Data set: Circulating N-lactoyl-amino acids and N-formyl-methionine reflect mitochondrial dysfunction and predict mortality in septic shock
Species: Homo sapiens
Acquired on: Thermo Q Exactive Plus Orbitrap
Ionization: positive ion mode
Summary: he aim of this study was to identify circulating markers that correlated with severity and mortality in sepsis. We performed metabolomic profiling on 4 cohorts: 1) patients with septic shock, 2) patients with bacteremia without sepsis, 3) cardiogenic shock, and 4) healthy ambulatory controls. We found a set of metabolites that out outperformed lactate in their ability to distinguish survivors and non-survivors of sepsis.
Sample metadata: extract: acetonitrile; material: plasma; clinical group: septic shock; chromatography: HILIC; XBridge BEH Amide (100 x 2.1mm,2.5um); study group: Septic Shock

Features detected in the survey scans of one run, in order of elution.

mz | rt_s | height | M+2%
324.149 | 397 | 1.1e5 | -
133.097 | 397 | 5.6e4 | -
351.159 | 398 | 1.0e6 | -
159.076 | 398 | 8.3e5 | -
127.050 | 398 | 1.8e5 | -
91.054 | 398 | 9.7e4 | -
101.071 | 400 | 2.4e5 | -
205.082 | 400 | 2.3e5 | -
145.097 | 400 | 2.0e5 | -
124.037 | 400 | 1.7e5 | -
351.149 | 401 | 9.0e5 | -
915.226 | 401 | 8.7e5 | -
86.060 | 401 | 6.0e5 | -
75.947 | 401 | 3.4e5 | -
78.768 | 401 | 3.2e5 | -
346.009 | 402 | 1.1e6 | -
88.039 | 402 | 7.9e5 | -
175.031 | 402 | 6.1e5 | -
146.044 | 402 | 3.5e5 | -
74.060 | 402 | 2.9e5 | -
310.071 | 402 | 2.9e5 | -
73.524 | 402 | 2.5e5 | -
77.799 | 402 | 2.3e5 | -
73.451 | 402 | 1.9e5 | -
176.055 | 402 | 1.8e5 | -
236.089 | 402 | 1.8e5 | -
73.398 | 402 | 1.7e5 | -
203.103 | 402 | 1.7e5 | -
134.045 | 402 | 1.5e5 | -
125.986 | 402 | 1.5e5 | -
144.065 | 402 | 1.5e5 | -
175.071 | 402 | 1.5e5 | -
85.040 | 402 | 1.3e5 | -
665.075 | 403 | 1.0e6 | -
349.054 | 403 | 9.4e5 | -
287.054 | 403 | 9.3e5 | -
371.075 | 403 | 9.0e5 | -
73.273 | 403 | 8.8e5 | -
661.583 | 403 | 8.7e5 | -
331.547 | 403 | 8.2e5 | -
166.026 | 403 | 7.4e5 | -
627.127 | 403 | 5.5e5 | -
328.081 | 403 | 4.9e5 | -
82.759 | 403 | 3.7e5 | -
390.082 | 403 | 3.3e5 | -
73.563 | 403 | 2.7e5 | -
95.060 | 403 | 2.0e5 | -
237.097 | 403 | 1.9e5 | -
75.945 | 403 | 1.6e5 | -
507.055 | 404 | 5.1e5 | -
339.035 | 404 | 4.7e5 | -
826.100 | 404 | 4.7e5 | -
83.060 | 404 | 4.4e5 | -
369.001 | 404 | 3.9e5 | -
376.063 | 404 | 3.7e5 | -
429.010 | 404 | 3.1e5 | -
217.082 | 404 | 1.9e5 | -
238.038 | 404 | 1.8e5 | -
113.071 | 404 | 1.7e5 | -
676.046 | 404 | 1.6e5 | -
72.044 | 404 | 1.3e5 | -
99.092 | 404 | 1.3e5 | -
141.066 | 404 | 1.3e5 | -
180.087 | 404 | 1.3e5 | -
429.023 | 405 | 6.8e5 | -
683.063 | 405 | 5.1e5 | -
349.017 | 405 | 2.9e5 | -
293.174 | 405 | 2.3e5 | -
140.001 | 405 | 2.0e5 | -
350.119 | 405 | 1.9e5 | -
85.076 | 405 | 1.7e5 | -
192.032 | 405 | 1.3e5 | -
181.028 | 405 | 1.3e5 | -
975.152 | 406 | 1.6e5 | -
523.071 | 406 | 9.6e4 | -
332.057 | 408 | 5.6e5 | -
203.139 | 408 | 4.9e5 | -
315.104 | 408 | 4.7e5 | -
315.050 | 408 | 3.0e5 | -
393.057 | 408 | 2.0e5 | -
315.143 | 408 | 1.3e5 | -
153.066 | 408 | 1.1e5 | -
145.097 | 408 | 7.8e4 | -
168.096 | 408 | 7.7e4 | -
315.095 | 409 | 8.2e5 | -
375.008 | 409 | 5.3e5 | -
309.093 | 409 | 2.2e5 | -
149.023 | 409 | 2.0e5 | -
667.099 | 409 | 1.9e5 | -
315.110 | 409 | 1.7e5 | -
372.101 | 409 | 1.4e5 | -
346.020 | 409 | 1.0e5 | -
191.066 | 409 | 7.0e4 | -
76.076 | 409 | 6.4e4 | -
152.071 | 409 | 6.4e4 | -
229.154 | 409 | 6.3e4 | -
337.061 | 410 | 7.6e5 | -
159.113 | 410 | 4.9e5 | -
409.104 | 410 | 4.3e5 | -
266.160 | 410 | 2.1e5 | -
